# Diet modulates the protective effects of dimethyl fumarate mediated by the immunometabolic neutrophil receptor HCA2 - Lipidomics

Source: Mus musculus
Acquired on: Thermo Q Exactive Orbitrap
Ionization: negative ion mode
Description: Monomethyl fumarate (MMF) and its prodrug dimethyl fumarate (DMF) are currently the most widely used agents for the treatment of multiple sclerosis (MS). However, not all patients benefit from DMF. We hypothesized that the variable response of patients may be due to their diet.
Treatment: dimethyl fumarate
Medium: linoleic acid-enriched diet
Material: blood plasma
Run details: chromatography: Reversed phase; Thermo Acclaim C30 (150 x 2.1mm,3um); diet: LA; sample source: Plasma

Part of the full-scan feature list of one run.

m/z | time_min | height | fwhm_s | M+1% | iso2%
888.538 | 13.38 | 8.1e4 | 12 | - | -
1084.494 | 13.38 | 7.3e4 | 12 | - | -
1444.498 | 13.38 | 7.0e4 | 25 | 63 | -
1230.504 | 13.38 | 6.0e4 | 30 | - | -
1060.572 | 13.38 | 5.4e4 | 41 | - | -
635.506 | 13.38 | 3.8e4 | 12 | - | -
868.647 | 13.43 | 6.1e5 | 23 | 75 | 25
1456.893 | 13.43 | 5.8e5 | 17 | 83 | 36
838.600 | 13.43 | 2.4e5 | 17 | 51 | -
1536.880 | 13.43 | 2.1e5 | 12 | 84 | -
1376.508 | 13.43 | 1.0e5 | 36 | 65 | -
936.637 | 13.43 | 1.0e5 | 19 | 53 | -
940.684 | 13.43 | 9.6e4 | 12 | - | -
714.548 | 13.43 | 8.1e4 | 15 | - | -
1004.624 | 13.43 | 6.2e4 | 14 | - | -
1381.861 | 13.48 | 3.9e5 | 17 | 77 | 39
896.687 | 13.48 | 3.0e5 | 11 | 51 | -
1449.849 | 13.48 | 2.0e5 | 14 | 65 | 31
722.516 | 13.48 | 1.5e5 | 12 | - | -
1524.881 | 13.48 | 9.5e4 | 12 | 84 | -
1100.839 | 13.48 | 8.6e4 | 11 | - | -
967.634 | 13.48 | 7.6e4 | 23 | - | -
1662.972 | 13.48 | 6.7e4 | 14 | - | -
1072.612 | 13.48 | 5.3e4 | 11 | - | -
892.457 | 13.48 | 3.5e4 | 16 | - | -
1494.909 | 13.53 | 6.7e5 | 16 | 89 | 41
920.648 | 13.53 | 4.0e5 | 16 | 55 | 17
812.585 | 13.53 | 2.1e5 | 16 | 48 | -
894.665 | 13.53 | 1.4e5 | 19 | 56 | -
844.634 | 13.53 | 1.4e5 | 11 | - | -
1562.894 | 13.53 | 1.1e5 | 13 | 82 | -
988.635 | 13.53 | 8.9e4 | 11 | - | -
832.674 | 13.53 | 7.6e4 | 12 | - | -
916.653 | 13.53 | 7.1e4 | 18 | 61 | -
566.553 | 13.53 | 6.2e4 | 10 | - | -
748.532 | 13.53 | 5.7e4 | 13 | - | -
966.698 | 13.53 | 5.1e4 | 10 | - | -
1034.558 | 13.53 | 4.7e4 | 22 | - | -
786.569 | 13.57 | 6.1e5 | 16 | 46 | -
529.464 | 13.57 | 1.4e5 | 10 | - | -
1402.525 | 13.57 | 1.3e5 | 31 | 66 | -
612.560 | 13.57 | 1.0e5 | 10 | - | -
854.556 | 13.57 | 9.3e4 | 12 | 50 | -
1195.602 | 13.57 | 7.2e4 | 32 | 54 | -
922.544 | 13.57 | 5.9e4 | 10 | - | -
452.924 | 13.57 | 5.3e4 | 18 | - | -
1263.591 | 13.57 | 4.9e4 | 19 | - | -
602.915 | 13.57 | 4.8e4 | 18 | - | -
1351.527 | 13.57 | 4.1e4 | 10 | - | -
525.433 | 13.57 | 3.5e4 | 10 | - | -
1130.576 | 13.61 | 5.4e5 | 37 | 55 | 20
1198.564 | 13.61 | 3.8e5 | 37 | 60 | 22
1034.740 | 13.61 | 3.6e5 | 12 | 64 | 23
1266.550 | 13.61 | 2.6e5 | 34 | 55 | 25
1334.538 | 13.61 | 1.9e5 | 32 | 62 | 25
1064.597 | 13.61 | 1.5e5 | 41 | - | -
764.562 | 13.61 | 1.4e5 | 12 | - | -
1052.555 | 13.61 | 1.0e5 | 41 | - | -
1144.593 | 13.61 | 9.4e4 | 32 | 55 | -
1470.513 | 13.61 | 8.7e4 | 22 | 60 | -
1212.582 | 13.61 | 8.5e4 | 32 | 53 | -
1120.541 | 13.61 | 8.3e4 | 34 | - | -
1280.568 | 13.61 | 7.3e4 | 25 | 60 | -
1188.528 | 13.61 | 6.9e4 | 32 | 112 | 75
966.571 | 13.61 | 6.1e4 | 82 | - | -
1077.607 | 13.61 | 5.1e4 | 22 | - | -
1324.502 | 13.61 | 5.0e4 | 16 | 91 | -
1215.552 | 13.61 | 4.8e4 | 22 | - | -
665.506 | 13.61 | 4.7e4 | 76 | - | -
1283.541 | 13.61 | 4.3e4 | 19 | - | -
1416.545 | 13.61 | 4.1e4 | 15 | - | -
2081.175 | 13.61 | 4.1e4 | 22 | - | -
1106.623 | 13.61 | 3.8e4 | 10 | - | -
824.471 | 13.61 | 3.8e4 | 19 | - | -
1323.546 | 13.61 | 3.6e4 | 19 | - | -
609.560 | 13.65 | 9.7e5 | 12 | 39 | -
862.600 | 13.65 | 4.9e5 | 18 | 55 | -
563.554 | 13.65 | 3.8e5 | 16 | 37 | -
599.531 | 13.65 | 1.5e5 | 12 | - | -
988.734 | 13.65 | 1.5e5 | 12 | 64 | -
734.500 | 13.65 | 1.3e5 | 96 | 50 | -
1102.727 | 13.65 | 1.1e5 | 12 | - | -
653.587 | 13.65 | 1.1e5 | 12 | - | -
930.588 | 13.65 | 8.5e4 | 18 | 58 | -
1147.566 | 13.65 | 6.7e4 | 38 | - | -
1256.514 | 13.65 | 6.1e4 | 25 | 106 | 67
1538.501 | 13.65 | 6.0e4 | 19 | 67 | -
998.576 | 13.65 | 5.4e4 | 12 | 82 | -
1066.565 | 13.65 | 4.0e4 | 10 | - | -
854.632 | 13.65 | 3.9e4 | 10 | - | -
1878.220 | 13.65 | 3.5e4 | 12 | - | -
794.574 | 13.69 | 2.0e5 | 16 | 54 | -
626.550 | 13.69 | 1.9e5 | 12 | 46 | -
805.647 | 13.69 | 1.4e5 | 18 | - | -
1006.602 | 13.69 | 5.5e4 | 10 | - | -
870.626 | 13.74 | 5.2e5 | 17 | 53 | -
890.632 | 13.74 | 2.6e5 | 21 | 57 | -
943.677 | 13.74 | 2.5e5 | 17 | 61 | -
815.668 | 13.74 | 1.3e5 | 15 | - | -
1011.665 | 13.74 | 1.3e5 | 15 | - | -
938.614 | 13.74 | 8.4e4 | 21 | 63 | -
1387.567 | 13.74 | 8.2e4 | 23 | - | -
1079.651 | 13.74 | 7.9e4 | 20 | - | -
762.568 | 13.74 | 7.6e4 | 28 | - | -
1455.552 | 13.74 | 3.8e4 | 21 | - | -
979.639 | 13.78 | 9.8e5 | 16 | 50 | 17
1047.627 | 13.78 | 6.1e5 | 20 | 51 | 18
1115.614 | 13.78 | 3.8e5 | 20 | 55 | 25
636.596 | 13.78 | 3.4e5 | 16 | 39 | -
1183.602 | 13.78 | 2.6e5 | 20 | 56 | -
1646.976 | 13.78 | 2.5e5 | 16 | 97 | 44
870.669 | 13.78 | 2.3e5 | 13 | - | -
688.591 | 13.78 | 2.3e5 | 12 | - | -
682.602 | 13.78 | 2.0e5 | 16 | 51 | -
642.585 | 13.78 | 2.0e5 | 12 | - | -
904.572 | 13.78 | 2.0e5 | 15 | 47 | -
1251.588 | 13.78 | 1.7e5 | 20 | 60 | -
1355.845 | 13.78 | 1.3e5 | 11 | 67 | -
894.627 | 13.78 | 1.2e5 | 13 | - | -
1319.577 | 13.78 | 1.1e5 | 23 | 64 | -
972.560 | 13.78 | 8.2e4 | 12 | - | -
887.690 | 13.78 | 5.9e4 | 16 | - | -
896.642 | 13.78 | 5.8e4 | 33 | - | -
780.639 | 13.84 | 8.5e5 | 16 | 50 | 15
666.512 | 13.84 | 6.2e5 | 158 | 39 | 9
1469.395 | 13.84 | 6.0e5 | 11 | 56 | -
1672.856 | 13.84 | 4.5e5 | 15 | 102 | 46
1503.388 | 13.84 | 4.5e5 | 11 | 51 | -
1537.381 | 13.84 | 3.8e5 | 11 | 61 | -
1136.860 | 13.84 | 3.5e5 | 11 | 72 | -
754.578 | 13.84 | 3.2e5 | 16 | 39 | -
816.616 | 13.84 | 2.2e5 | 16 | - | -
1605.368 | 13.84 | 2.1e5 | 11 | - | -
962.719 | 13.84 | 2.0e5 | 12 | 72 | -
970.617 | 13.84 | 1.9e5 | 12 | - | -
1570.871 | 13.84 | 1.8e5 | 11 | 180 | -
1510.902 | 13.84 | 1.7e5 | 16 | 97 | -
1550.894 | 13.84 | 1.5e5 | 15 | 96 | -
972.616 | 13.84 | 1.4e5 | 11 | - | -
896.686 | 13.84 | 1.4e5 | 10 | - | -
1387.872 | 13.84 | 1.4e5 | 15 | 89 | -
2269.552 | 13.84 | 1.3e5 | 11 | - | -
926.917 | 13.84 | 1.2e5 | 15 | 82 | -
1639.364 | 13.84 | 1.2e5 | 12 | 121 | -
1258.759 | 13.84 | 1.1e5 | 11 | - | -
1292.758 | 13.84 | 1.0e5 | 11 | - | -
2257.497 | 13.84 | 8.9e4 | 15 | - | -
367.225 | 13.84 | 8.0e4 | 12 | - | -
367.476 | 13.84 | 7.1e4 | 12 | - | -
1674.357 | 13.84 | 6.8e4 | 12 | 306 | -
1595.844 | 13.84 | 5.4e4 | 12 | - | -
1526.846 | 13.84 | 5.0e4 | 12 | - | -
1903.216 | 13.84 | 4.9e4 | 12 | - | -
858.929 | 13.84 | 4.5e4 | 12 | - | -
956.669 | 13.90 | 1.0e6 | 12 | 56 | 18
878.652 | 13.90 | 9.0e5 | 12 | 52 | 39
610.580 | 13.90 | 7.6e5 | 12 | 44 | -
932.708 | 13.90 | 7.1e5 | 12 | 59 | -
905.672 | 13.90 | 5.9e5 | 12 | 52 | -
656.586 | 13.90 | 5.5e5 | 12 | 39 | -
1008.724 | 13.90 | 4.7e5 | 15 | 65 | 20
1024.659 | 13.90 | 2.3e5 | 12 | 55 | -
1740.845 | 13.90 | 2.0e5 | 12 | 80 | 43
673.576 | 13.90 | 1.1e5 | 12 | - | -
892.923 | 13.90 | 9.3e4 | 12 | 87 | -
1092.646 | 13.90 | 8.9e4 | 12 | - | -
1618.887 | 13.90 | 8.7e4 | 12 | 97 | -
1808.838 | 13.90 | 8.4e4 | 12 | 89 | -
960.912 | 13.90 | 6.1e4 | 18 | 143 | -
1160.637 | 13.90 | 6.0e4 | 15 | - | -
1675.864 | 13.90 | 5.6e4 | 16 | - | -
1686.877 | 13.90 | 5.1e4 | 12 | 119 | -
994.903 | 13.90 | 4.5e4 | 16 | 136 | -
820.612 | 13.96 | 2.5e5 | 20 | 45 | -
1452.899 | 13.96 | 2.3e5 | 12 | 79 | -
1220.811 | 13.96 | 9.2e4 | 9 | - | -
788.584 | 13.99 | 5.4e5 | 17 | 46 | 16
828.597 | 13.99 | 4.3e5 | 10 | 53 | -
873.677 | 13.99 | 3.6e5 | 16 | 55 | -
849.674 | 13.99 | 3.1e5 | 13 | 51 | 16
846.568 | 13.99 | 3.0e5 | 13 | 46 | -
914.556 | 13.99 | 1.5e5 | 13 | 56 | -
896.585 | 13.99 | 1.1e5 | 10 | 47 | -
1050.532 | 13.99 | 9.6e4 | 23 | - | -
941.665 | 13.99 | 8.9e4 | 13 | 49 | -
828.662 | 13.99 | 8.6e4 | 10 | - | -
856.572 | 13.99 | 8.4e4 | 10 | - | -
917.663 | 13.99 | 7.4e4 | 10 | - | -
964.571 | 13.99 | 5.6e4 | 10 | - | -
924.561 | 13.99 | 5.1e4 | 10 | - | -
868.648 | 14.04 | 5.7e5 | 23 | - | -
1500.920 | 14.04 | 5.4e5 | 16 | 80 | 37
918.663 | 14.04 | 1.8e5 | 19 | 50 | 18
982.543 | 14.04 | 1.3e5 | 13 | 48 | -
864.612 | 14.04 | 1.1e5 | 41 | 43 | -
936.635 | 14.04 | 9.0e4 | 21 | - | -
1004.624 | 14.04 | 7.9e4 | 16 | - | -
1568.907 | 14.04 | 7.6e4 | 10 | 79 | -
1118.517 | 14.04 | 6.8e4 | 10 | - | -
1034.560 | 14.04 | 4.4e4 | 41 | - | -
1009.654 | 14.04 | 3.8e4 | 10 | - | -
930.655 | 14.09 | 4.1e5 | 14 | 55 | 19
852.635 | 14.09 | 3.0e5 | 14 | 58 | 45
820.552 | 14.09 | 2.6e5 | 14 | 49 | -
1265.814 | 14.09 | 2.5e5 | 14 | 79 | 34
888.539 | 14.09 | 1.3e5 | 14 | - | -
998.643 | 14.09 | 1.3e5 | 11 | 64 | -
956.527 | 14.09 | 1.2e5 | 14 | - | -
766.579 | 14.09 | 1.1e5 | 14 | 45 | -
1024.514 | 14.09 | 8.9e4 | 14 | - | -
1066.628 | 14.09 | 5.6e4 | 13 | - | -
1092.502 | 14.09 | 5.5e4 | 14 | - | -
1134.617 | 14.09 | 5.3e4 | 15 | - | -
1072.611 | 14.09 | 5.1e4 | 20 | - | -
910.619 | 14.09 | 4.6e4 | 17 | - | -
1160.491 | 14.09 | 4.0e4 | 11 | - | -
859.685 | 14.12 | 1.1e5 | 18 | - | -
662.612 | 14.12 | 8.9e4 | 13 | - | -
802.643 | 14.12 | 7.9e4 | 13 | - | -
756.640 | 14.12 | 5.7e4 | 11 | - | -
708.618 | 14.12 | 5.4e4 | 24 | - | -
1103.618 | 14.12 | 3.8e4 | 17 | - | -
914.615 | 14.17 | 8.7e5 | 20 | 46 | 16
952.631 | 14.17 | 4.8e5 | 17 | 81 | 37
1020.619 | 14.17 | 3.0e5 | 20 | 97 | 42
757.625 | 14.17 | 2.8e5 | 23 | 51 | 12
812.585 | 14.17 | 2.7e5 | 17 | 56 | -
1157.591 | 14.17 | 1.8e5 | 21 | 38 | -
824.621 | 14.17 | 1.7e5 | 20 | 53 | -
1178.783 | 14.17 | 1.3e5 | 15 | - | -
1292.569 | 14.17 | 6.5e4 | 23 | 125 | 69
1108.546 | 14.17 | 4.7e4 | 20 | - | -
880.572 | 14.17 | 4.2e4 | 15 | - | -
1011.588 | 14.17 | 3.7e4 | 21 | - | -
982.602 | 14.22 | 5.3e5 | 20 | 55 | 20
870.567 | 14.22 | 5.2e5 | 12 | 59 | -
786.605 | 14.22 | 4.4e5 | 20 | 45 | -
1050.590 | 14.22 | 4.0e5 | 20 | 56 | 21
1118.577 | 14.22 | 3.0e5 | 20 | 57 | 18
938.555 | 14.22 | 3.0e5 | 12 | 60 | 20
1186.565 | 14.22 | 2.4e5 | 20 | 52 | 24
1006.542 | 14.22 | 2.2e5 | 12 | 59 | -
869.681 | 14.22 | 2.1e5 | 20 | 57 | 20
1088.606 | 14.22 | 1.9e5 | 20 | 105 | 49
1254.551 | 14.22 | 1.8e5 | 20 | 60 | 21
1074.529 | 14.22 | 1.6e5 | 12 | 55 | -
1156.594 | 14.22 | 1.6e5 | 17 | - | -
1322.540 | 14.22 | 1.3e5 | 17 | 66 | 20
1224.580 | 14.22 | 1.1e5 | 20 | 103 | 58
1193.793 | 14.22 | 1.1e5 | 12 | 72 | -
1142.517 | 14.22 | 1.1e5 | 12 | 56 | -
1210.502 | 14.22 | 7.2e4 | 12 | 87 | -
1278.488 | 14.22 | 5.6e4 | 12 | 67 | -
937.675 | 14.22 | 5.5e4 | 20 | 52 | -
1360.560 | 14.22 | 5.2e4 | 20 | 134 | 68
972.572 | 14.22 | 5.2e4 | 17 | - | -
1336.554 | 14.22 | 5.0e4 | 23 | - | -
1268.563 | 14.22 | 4.5e4 | 23 | 56 | -
1346.476 | 14.22 | 4.5e4 | 12 | - | -
1526.501 | 14.22 | 4.4e4 | 23 | 84 | -
1176.532 | 14.22 | 3.9e4 | 12 | - | -
838.600 | 14.25 | 9.4e5 | 15 | 55 | 13
892.647 | 14.25 | 7.7e5 | 21 | 60 | -
910.658 | 14.25 | 5.2e5 | 18 | - | -
908.645 | 14.25 | 3.9e5 | 20 | 53 | -
906.587 | 14.25 | 2.1e5 | 13 | 47 | 18
960.636 | 14.25 | 1.4e5 | 18 | 58 | -
974.576 | 14.25 | 1.1e5 | 15 | 53 | 24
1042.564 | 14.25 | 9.6e4 | 15 | 62 | -
1028.625 | 14.25 | 9.2e4 | 18 | 58 | -
978.649 | 14.25 | 9.2e4 | 20 | - | -
976.636 | 14.25 | 9.0e4 | 20 | 65 | -
1390.528 | 14.25 | 8.4e4 | 23 | - | -
1147.787 | 14.25 | 6.3e4 | 10 | 76 | -
1110.550 | 14.25 | 6.3e4 | 15 | - | -
1178.538 | 14.25 | 6.2e4 | 10 | - | -
1458.516 | 14.25 | 5.9e4 | 20 | 70 | -
1096.613 | 14.25 | 5.6e4 | 18 | 82 | -
1046.637 | 14.25 | 5.6e4 | 13 | - | -
1040.560 | 14.25 | 5.1e4 | 17 | 67 | -
1164.602 | 14.25 | 4.6e4 | 13 | 76 | -
1232.585 | 14.25 | 4.2e4 | 13 | - | -
1044.620 | 14.25 | 3.9e4 | 10 | - | -
1428.546 | 14.25 | 3.7e4 | 15 | 118 | -
1246.526 | 14.25 | 3.6e4 | 15 | - | -
794.655 | 14.29 | 8.1e5 | 15 | 55 | 15
830.633 | 14.29 | 2.8e5 | 10 | 55 | -
884.684 | 14.29 | 1.2e5 | 12 | 45 | -
1076.653 | 14.29 | 8.9e4 | 10 | 46 | -
922.659 | 14.29 | 6.3e4 | 19 | - | -
1088.840 | 14.29 | 4.1e4 | 10 | - | -
748.533 | 14.29 | 3.8e4 | 10 | - | -
1496.917 | 14.29 | 3.8e4 | 13 | - | -
940.675 | 14.33 | 7.4e5 | 16 | 59 | 18
1225.819 | 14.33 | 3.5e5 | 14 | 68 | 28
889.677 | 14.33 | 3.0e5 | 16 | 52 | -
864.659 | 14.33 | 2.9e5 | 16 | 47 | -
1008.663 | 14.33 | 2.2e5 | 12 | 64 | -
1179.815 | 14.33 | 2.1e5 | 14 | 69 | 26
916.713 | 14.33 | 1.8e5 | 14 | 55 | -
1293.808 | 14.33 | 9.4e4 | 14 | 74 | -
854.675 | 14.33 | 9.0e4 | 23 | - | -
876.630 | 14.33 | 6.6e4 | 10 | - | -
886.701 | 14.33 | 6.6e4 | 10 | 66 | -
1120.866 | 14.33 | 6.4e4 | 10 | - | -
986.657 | 14.33 | 6.1e4 | 25 | - | -
866.631 | 14.38 | 4.5e5 | 20 | 48 | -
934.620 | 14.38 | 7.0e4 | 20 | - | -
716.527 | 14.38 | 6.5e4 | 14 | - | -
459.328 | 14.38 | 4.8e4 | 73 | - | -
810.650 | 14.38 | 4.7e4 | 18 | - | -
1002.606 | 14.38 | 4.6e4 | 21 | - | -
441.089 | 14.38 | 4.5e4 | 26 | - | -
1376.506 | 14.38 | 4.0e4 | 41 | - | -
1102.547 | 14.38 | 3.9e4 | 36 | - | -
344.999 | 14.38 | 3.8e4 | 73 | - | -
792.616 | 14.42 | 7.9e5 | 24 | 45 | 12
588.900 | 14.42 | 4.8e5 | 21 | 8 | -
520.912 | 14.42 | 3.5e5 | 25 | - | -
656.888 | 14.42 | 2.9e5 | 21 | - | -
848.582 | 14.42 | 2.7e5 | 12 | 54 | -
724.876 | 14.42 | 1.9e5 | 23 | - | -
602.915 | 14.42 | 1.8e5 | 25 | - | -
916.571 | 14.42 | 1.4e5 | 18 | 52 | -
534.927 | 14.42 | 1.4e5 | 28 | - | -
452.924 | 14.42 | 1.3e5 | 25 | - | -
746.589 | 14.42 | 1.3e5 | 31 | 56 | -
984.559 | 14.42 | 1.3e5 | 12 | 51 | -
325.185 | 14.42 | 1.2e5 | 75 | - | -
670.904 | 14.42 | 1.2e5 | 23 | - | -
792.863 | 14.42 | 1.1e5 | 23 | - | -
316.948 | 14.42 | 9.9e4 | 23 | - | -
1052.545 | 14.42 | 9.4e4 | 12 | - | -
311.202 | 14.42 | 9.1e4 | 21 | - | -
738.892 | 14.42 | 8.2e4 | 25 | - | -
315.042 | 14.42 | 8.1e4 | 93 | - | -
578.871 | 14.42 | 6.7e4 | 28 | - | -
806.878 | 14.42 | 6.7e4 | 21 | - | -
646.859 | 14.42 | 6.5e4 | 31 | - | -
802.489 | 14.42 | 6.5e4 | 73 | - | -
860.851 | 14.42 | 6.5e4 | 21 | - | -
714.848 | 14.42 | 6.3e4 | 25 | - | -
466.940 | 14.42 | 6.2e4 | 21 | - | -
510.883 | 14.42 | 5.9e4 | 31 | - | -
1199.796 | 14.42 | 5.9e4 | 11 | - | -
564.938 | 14.42 | 5.7e4 | 25 | - | -
928.589 | 14.42 | 5.6e4 | 18 | - | -
782.835 | 14.42 | 4.4e4 | 21 | - | -
698.877 | 14.42 | 4.3e4 | 21 | - | -
632.926 | 14.42 | 4.2e4 | 36 | - | -
630.889 | 14.42 | 4.2e4 | 23 | - | -
928.839 | 14.42 | 4.2e4 | 21 | - | -
892.457 | 14.42 | 4.2e4 | 41 | - | -
1444.498 | 14.42 | 4.1e4 | 36 | - | -
700.914 | 14.42 | 4.0e4 | 25 | - | -
582.883 | 14.42 | 4.0e4 | 25 | - | -
497.140 | 14.42 | 3.7e4 | 39 | - | -
605.890 | 14.42 | 3.7e4 | 36 | - | -
768.639 | 14.48 | 7.4e5 | 16 | 51 | 12
680.622 | 14.48 | 2.4e5 | 16 | 61 | -
882.631 | 14.48 | 1.7e5 | 16 | 59 | -
726.629 | 14.48 | 1.6e5 | 13 | 48 | -
1319.577 | 14.48 | 1.5e5 | 16 | 60 | -
890.553 | 14.48 | 1.3e5 | 16 | - | -
702.547 | 14.48 | 1.2e5 | 18 | 38 | -
732.595 | 14.48 | 1.2e5 | 21 | 47 | -
958.541 | 14.48 | 1.1e5 | 13 | 50 | -
378.154 | 14.48 | 9.8e4 | 21 | - | -
1387.564 | 14.48 | 8.2e4 | 16 | 71 | -
860.602 | 14.48 | 7.7e4 | 18 | 71 | -
311.169 | 14.48 | 7.7e4 | 36 | - | -
1026.530 | 14.48 | 7.6e4 | 16 | - | -
1455.555 | 14.48 | 7.5e4 | 21 | - | -
1094.520 | 14.48 | 7.5e4 | 18 | - | -
339.201 | 14.48 | 7.4e4 | 85 | - | -
896.640 | 14.48 | 7.1e4 | 16 | - | -
384.936 | 14.48 | 5.4e4 | 28 | - | -
294.180 | 14.48 | 5.3e4 | 18 | - | -
996.577 | 14.48 | 4.7e4 | 16 | - | -
874.651 | 14.48 | 4.5e4 | 13 | - | -
899.586 | 14.48 | 4.3e4 | 79 | - | -
930.589 | 14.48 | 4.0e4 | 13 | - | -
1298.480 | 14.48 | 3.5e4 | 13 | - | -
911.652 | 14.53 | 9.0e5 | 19 | 52 | 13
766.542 | 14.53 | 7.9e5 | 13 | 49 | -
984.710 | 14.53 | 7.1e5 | 13 | 58 | 22
796.551 | 14.53 | 6.9e5 | 16 | 52 | -
836.642 | 14.53 | 5.8e5 | 13 | 51 | 44
914.659 | 14.53 | 5.7e5 | 13 | 43 | -
783.640 | 14.53 | 5.3e5 | 19 | 57 | 12
979.639 | 14.53 | 5.2e5 | 19 | 53 | 16
1047.626 | 14.53 | 3.5e5 | 19 | 52 | 22
1470.908 | 14.53 | 3.3e5 | 16 | 77 | -
864.538 | 14.53 | 3.2e5 | 16 | - | -
932.526 | 14.53 | 2.9e5 | 16 | - | -
1508.923 | 14.53 | 2.5e5 | 16 | 83 | -
1115.614 | 14.53 | 2.4e5 | 16 | 75 | 24
1052.698 | 14.53 | 2.4e5 | 13 | - | -
822.566 | 14.53 | 2.3e5 | 16 | 53 | -
1183.602 | 14.53 | 2.2e5 | 16 | 48 | 26
